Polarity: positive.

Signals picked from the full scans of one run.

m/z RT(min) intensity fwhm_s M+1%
250.028 0.68 6.0e3 3 -
135.028 0.68 5.9e3 3 -
172.015 0.68 5.7e3 2 -
510.007 0.68 5.5e3 3 -
432.958 0.68 5.2e3 3 -
360.030 0.68 5.0e3 4 -
313.013 0.68 4.5e3 3 26
322.555 0.68 4.5e3 3 33
278.020 0.68 4.4e3 5 -
350.062 0.68 4.1e3 3 -
344.052 0.68 4.1e3 3 -
356.075 0.68 4.0e3 3 -
270.999 0.68 3.8e3 4 -
116.511 0.68 3.5e3 4 -
296.028 0.68 3.5e3 5 -
410.101 0.68 3.3e3 3 43
515.059 0.68 3.2e3 3 -
334.052 0.68 3.0e3 3 30
383.021 0.68 2.9e3 2 -
252.968 0.68 2.9e3 3 -
472.061 0.68 2.9e3 3 -
494.037 0.68 2.8e3 3 -
487.020 0.69 1.1e4 3 -
258.035 0.69 1.1e4 3 -
255.029 0.69 8.3e3 3 -
140.001 0.69 7.4e3 3 -
121.991 0.69 7.2e3 4 -
239.050 0.69 6.5e3 4 -
418.003 0.69 6.1e3 3 -
464.023 0.69 6.0e3 3 -
163.017 0.69 6.0e3 4 -
250.025 0.69 6.0e3 3 -
306.992 0.69 5.2e3 4 -
216.035 0.69 5.0e3 3 -
202.517 0.69 4.7e3 7 -
125.516 0.69 4.6e3 4 -
267.039 0.69 4.1e3 3 -
336.001 0.69 4.0e3 3 -
370.049 0.69 3.7e3 4 -
290.030 0.69 3.2e3 5 -
353.022 0.69 3.2e3 3 -
149.024 0.69 3.0e3 3 -
257.059 0.70 7.3e3 3 -
223.032 0.70 5.6e3 7 21
100.024 0.70 5.5e3 5 -
165.049 0.70 4.5e3 5 -
186.006 0.70 3.1e3 4 -
241.156 0.71 8.6e3 6 -
404.015 0.73 4.0e3 4 -
176.554 0.74 3.1e3 24 -
218.977 0.75 4.6e3 5 -
165.047 0.76 5.2e3 5 -
182.985 0.76 2.9e3 12 -
220.999 0.76 2.9e3 5 -
220.023 0.76 3.1e3 6 -
203.034 0.77 4.7e3 6 -
185.023 0.77 3.9e3 8 -
232.927 0.77 3.2e3 9 -
236.073 0.77 1.6e4 3 -
218.980 0.77 4.5e3 6 -
151.034 0.77 3.8e3 6 -
188.034 0.79 5.3e3 6 -
236.070 0.80 1.6e4 8 -
216.086 0.80 2.8e3 4 -
380.996 0.81 9.5e3 7 -
118.122 0.81 5.6e3 7 -
236.999 0.81 4.4e3 13 -
213.509 0.81 3.8e3 7 -
399.002 0.81 3.7e3 6 -
96.961 0.81 3.2e3 91 -
210.018 0.82 9.4e3 6 -
181.025 0.82 7.6e3 3 -
291.988 0.82 3.9e3 11 -
163.029 0.82 3.0e3 6 -
135.030 0.82 4.4e3 8 -
345.001 0.82 4.0e3 6 -
261.057 0.83 1.7e4 7 -
203.007 0.83 1.5e4 4 -
364.063 0.83 1.2e4 8 -
347.039 0.83 9.6e3 5 -
323.544 0.83 5.1e3 6 36
495.036 0.83 4.0e3 4 -
386.045 0.83 3.9e3 9 -
388.066 0.83 3.9e3 6 -
397.008 0.83 3.4e3 5 -
162.531 0.83 2.1e4 6 -
313.051 0.83 1.9e4 6 22
264.051 0.83 1.8e4 5 -
346.019 0.83 1.2e4 6 -
402.014 0.83 5.1e3 4 -
133.049 0.83 4.1e3 6 -
251.084 0.83 3.9e3 5 -
397.002 0.83 3.4e3 6 -
332.012 0.83 3.3e3 3 -
196.986 0.84 8.5e3 6 -
412.980 0.84 5.6e3 6 -
180.539 0.84 5.0e3 4 -
625.061 0.84 3.4e3 3 -
192.008 0.84 1.1e4 6 -
405.056 0.84 8.5e3 3 29
